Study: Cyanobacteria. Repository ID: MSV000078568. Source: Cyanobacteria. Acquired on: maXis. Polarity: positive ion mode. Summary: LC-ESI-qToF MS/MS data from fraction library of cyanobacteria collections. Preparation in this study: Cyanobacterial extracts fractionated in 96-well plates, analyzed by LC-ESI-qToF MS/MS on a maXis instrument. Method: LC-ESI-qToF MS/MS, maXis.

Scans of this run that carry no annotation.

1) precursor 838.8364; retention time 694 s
158.9657 -- 14.2
226.9534 -- 100.0
287.0123 -- 7.2
294.9398 -- 7.3
362.9272 -- 11.0
430.9152 -- 9.7
458.9776 -- 7.5
566.8902 -- 12.5
635.8613 -- 7.6
702.8703 -- 18.7
703.8735 -- 9.1
771.4935 -- 12.1
772.4951 -- 11.9
838.8488 -- 8.7

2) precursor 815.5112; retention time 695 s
150.1270 -- 17.6
158.9628 -- 18.4
226.9494 -- 32.0
270.9808 -- 12.8
294.9426 -- 11.1
346.2477 -- 9.8
362.9287 -- 23.4
453.3032 -- 9.8
476.3040 -- 11.1
522.6019 -- 10.0
606.8857 -- 10.7
681.8563 -- 11.3
813.6985 -- 11.1
815.5132 -- 100.0

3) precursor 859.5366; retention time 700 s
200.9602 -- 13.2
226.9516 -- 28.8
252.8749 -- 10.2
269.2632 -- 13.6
430.9145 -- 14.9
433.4524 -- 10.7
441.2995 -- 25.4
522.5889 -- 10.4
583.8964 -- 15.1
601.3912 -- 10.9
845.7993 -- 10.9
856.7103 -- 12.6
857.6838 -- 14.1
859.5361 -- 100.0

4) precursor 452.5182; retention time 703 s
127.0587 -- 6.0
201.7761 -- 4.1
206.1075 -- 4.3
216.8324 -- 4.2
228.2652 -- 4.4
233.7673 -- 3.6
243.8763 -- 3.7
269.0377 -- 4.7
285.0861 -- 4.3
286.3105 -- 3.6
378.3355 -- 3.9
413.2730 -- 6.7
450.2561 -- 3.9
452.5172 -- 100.0

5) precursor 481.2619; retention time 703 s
127.0408 -- 6.8
139.0741 -- 6.6
186.0869 -- 8.7
228.2354 -- 6.5
243.1247 -- 7.4
265.1800 -- 9.1
265.9681 -- 7.8
270.3123 -- 6.5
283.1705 -- 7.2
408.4525 -- 6.6
441.2997 -- 23.4
478.7729 -- 6.6
479.3697 -- 9.4
481.2599 -- 100.0

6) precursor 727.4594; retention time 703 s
119.0784 -- 7.4
158.9606 -- 10.1
190.1568 -- 6.8
226.9541 -- 8.5
278.2025 -- 7.1
320.8579 -- 15.0
386.1956 -- 8.4
430.9219 -- 8.6
489.4265 -- 7.2
508.9417 -- 6.9
666.5377 -- 6.9
685.4349 -- 13.3
725.4459 -- 9.9
727.4583 -- 100.0

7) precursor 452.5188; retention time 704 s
158.9628 -- 4.2
158.9879 -- 5.0
178.9963 -- 4.1
184.8859 -- 5.5
242.2965 -- 4.2
256.3024 -- 5.7
268.8480 -- 4.1
354.2465 -- 5.1
371.1537 -- 4.5
381.2906 -- 4.5
385.2303 -- 5.9
386.2381 -- 4.5
449.2636 -- 4.3
452.5166 -- 100.0

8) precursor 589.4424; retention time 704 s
173.0773 -- 14.4
185.8858 -- 9.8
247.1333 -- 8.6
248.1368 -- 9.0
317.1614 -- 10.5
333.2029 -- 50.1
431.9406 -- 9.1
525.2885 -- 13.4
529.4193 -- 22.0
552.3430 -- 9.0
566.0427 -- 9.3
573.3867 -- 10.4
587.5503 -- 12.7
589.4412 -- 100.0

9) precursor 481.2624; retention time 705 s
111.0440 -- 4.7
127.1528 -- 4.8
254.1545 -- 5.6
256.2783 -- 4.5
284.2898 -- 5.6
312.3277 -- 4.5
363.2101 -- 4.8
393.1290 -- 4.5
437.2009 -- 5.7
439.1631 -- 5.4
441.2938 -- 29.7
442.3008 -- 5.8
479.2500 -- 8.6
481.2622 -- 100.0

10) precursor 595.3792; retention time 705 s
120.9817 -- 9.6
158.9642 -- 14.3
161.1357 -- 9.4
226.9505 -- 21.8
252.8854 -- 9.4
357.2006 -- 9.8
359.2271 -- 10.3
455.3034 -- 9.8
456.8377 -- 14.4
525.2927 -- 23.4
526.2982 -- 14.3
538.5923 -- 13.0
592.4432 -- 14.3
595.3816 -- 100.0

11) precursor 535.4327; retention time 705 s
158.9572 -- 5.4
226.9524 -- 9.5
239.0937 -- 5.3
265.2171 -- 6.1
265.9614 -- 10.2
284.2937 -- 26.3
363.3218 -- 6.3
388.3609 -- 6.7
468.9189 -- 6.8
494.5244 -- 6.3
532.3671 -- 5.6
533.3488 -- 5.8
533.5566 -- 8.2
535.4301 -- 100.0

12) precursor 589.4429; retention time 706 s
83.0020 -- 8.1
177.0863 -- 8.6
226.9496 -- 12.5
252.2154 -- 11.2
265.1783 -- 8.6
286.1508 -- 8.1
296.3123 -- 9.2
333.1978 -- 25.8
333.2738 -- 8.6
522.9935 -- 9.2
525.2841 -- 9.2
529.4174 -- 18.9
544.4086 -- 8.3
589.4380 -- 100.0
